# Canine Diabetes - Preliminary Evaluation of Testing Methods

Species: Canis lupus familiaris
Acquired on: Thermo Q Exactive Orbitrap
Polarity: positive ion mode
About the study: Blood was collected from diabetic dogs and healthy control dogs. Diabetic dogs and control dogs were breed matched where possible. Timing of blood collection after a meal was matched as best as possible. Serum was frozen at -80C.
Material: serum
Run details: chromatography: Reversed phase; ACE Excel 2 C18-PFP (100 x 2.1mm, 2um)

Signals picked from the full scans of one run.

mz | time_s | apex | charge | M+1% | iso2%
290.1591 | 504 | 1.3e5 | - | - | -
235.0935 | 504 | 1.0e5 | - | - | -
88.5090 | 504 | 9.0e4 | - | - | -
82.5184 | 504 | 7.9e4 | - | - | -
295.1145 | 504 | 3.9e5 | 1 | 13 | -
251.1847 | 504 | 2.9e5 | 1 | 14 | -
77.9986 | 504 | 1.6e5 | - | - | -
169.0757 | 505 | 6.9e5 | - | - | -
205.0968 | 505 | 4.8e5 | - | - | -
273.1666 | 505 | 3.5e5 | 1 | 10 | -
211.0597 | 505 | 1.3e5 | - | - | -
204.1226 | 505 | 1.1e5 | - | - | -
178.0860 | 505 | 8.3e4 | - | - | -
187.0963 | 505 | 8.2e4 | - | - | -
271.1147 | 506 | 4.4e5 | - | - | -
386.2739 | 506 | 1.1e5 | - | - | -
265.1042 | 506 | 9.5e4 | - | - | -
255.1200 | 506 | 7.4e4 | - | - | -
109.1012 | 507 | 8.9e5 | 1 | 8 | -
177.0494 | 507 | 4.6e5 | - | - | -
146.0598 | 507 | 4.6e5 | - | - | -
127.1116 | 507 | 4.3e5 | - | - | -
174.0547 | 507 | 4.3e5 | - | - | -
334.2218 | 507 | 2.5e5 | - | - | -
145.1222 | 507 | 1.2e5 | - | - | -
212.1255 | 507 | 8.5e4 | - | - | -
217.1905 | 507 | 8.5e4 | - | - | -
173.1365 | 507 | 8.5e4 | - | - | -
353.1562 | 507 | 7.7e4 | - | - | -
164.0737 | 507 | 4.9e5 | - | - | -
130.0497 | 507 | 4.7e5 | - | - | -
147.0472 | 507 | 3.4e5 | - | - | -
152.0377 | 507 | 3.2e5 | - | - | -
118.0683 | 507 | 2.3e5 | - | - | -
143.0324 | 507 | 2.0e5 | - | - | -
160.0789 | 507 | 1.9e5 | - | - | -
184.0588 | 507 | 1.0e5 | - | - | -
163.0455 | 507 | 7.4e4 | - | - | -
82.0221 | 509 | 5.8e5 | - | - | -
90.5068 | 509 | 1.6e5 | - | - | -
270.0789 | 510 | 3.1e5 | - | - | -
317.1490 | 510 | 2.6e5 | - | - | -
207.1588 | 510 | 2.2e5 | - | - | -
229.1407 | 510 | 1.9e5 | - | - | -
174.0912 | 510 | 8.9e4 | - | - | -
238.1140 | 510 | 7.5e4 | - | - | -
221.6086 | 510 | 7.4e4 | - | - | -
150.0226 | 510 | 6.3e5 | - | - | -
459.2557 | 510 | 2.2e5 | - | - | -
318.0489 | 510 | 2.1e5 | - | - | -
140.0103 | 510 | 7.5e4 | - | - | -
116.0341 | 511 | 8.1e5 | - | - | -
129.0075 | 511 | 7.5e5 | - | - | -
132.0290 | 511 | 7.0e5 | - | - | -
88.0393 | 511 | 5.6e5 | - | - | -
160.0238 | 511 | 5.6e5 | - | - | -
127.5259 | 511 | 5.4e5 | - | - | -
170.0339 | 511 | 3.8e5 | - | - | -
213.0178 | 511 | 3.5e5 | - | - | -
283.1146 | 511 | 3.4e5 | 1 | 10 | -
313.0698 | 511 | 3.3e5 | - | - | -
256.0785 | 511 | 2.8e5 | - | - | -
306.1905 | 511 | 2.1e5 | - | - | -
74.0235 | 511 | 1.8e5 | - | - | -
139.0751 | 511 | 1.2e5 | - | - | -
278.1593 | 511 | 1.1e5 | - | - | -
329.1563 | 511 | 7.6e4 | - | - | -
253.1044 | 511 | 7.5e4 | - | - | -
363.2367 | 512 | 1.9e5 | 1 | 27 | -
285.1307 | 512 | 1.3e5 | - | - | -
430.3003 | 512 | 1.1e5 | - | - | -
341.1562 | 512 | 8.0e4 | - | - | -
90.5067 | 513 | 1.5e5 | - | - | -
167.0701 | 513 | 8.1e4 | - | - | -
82.5184 | 513 | 7.4e4 | - | - | -
157.0857 | 514 | 4.8e5 | 1 | 7 | -
175.0961 | 514 | 2.6e5 | - | - | -
168.5648 | 514 | 1.9e5 | - | - | -
148.5534 | 514 | 1.8e5 | - | - | -
254.0694 | 514 | 9.8e4 | - | - | -
136.5437 | 514 | 9.3e4 | - | - | -
277.0677 | 514 | 9.2e4 | - | - | -
123.0447 | 514 | 9.0e4 | - | - | -
213.1116 | 514 | 1.0e5 | - | - | -
97.5337 | 514 | 8.8e4 | - | - | -
235.0936 | 514 | 8.4e4 | - | - | -
79.0178 | 515 | 2.7e5 | - | - | -
258.1694 | 515 | 1.1e5 | - | - | -
99.0138 | 516 | 2.6e5 | - | - | -
83.5169 | 516 | 2.1e5 | - | - | -
313.1615 | 516 | 1.5e5 | - | - | -
295.1145 | 516 | 1.5e5 | - | - | -
267.1212 | 516 | 7.5e4 | - | - | -
416.2267 | 516 | 7.4e4 | - | - | -
218.1204 | 517 | 7.8e4 | - | - | -
591.3011 | 518 | 9.8e4 | - | - | -
271.1146 | 519 | 4.4e5 | - | - | -
194.0808 | 520 | 4.0e5 | - | - | -
157.5440 | 520 | 1.6e5 | - | - | -
166.0861 | 520 | 1.2e5 | - | - | -
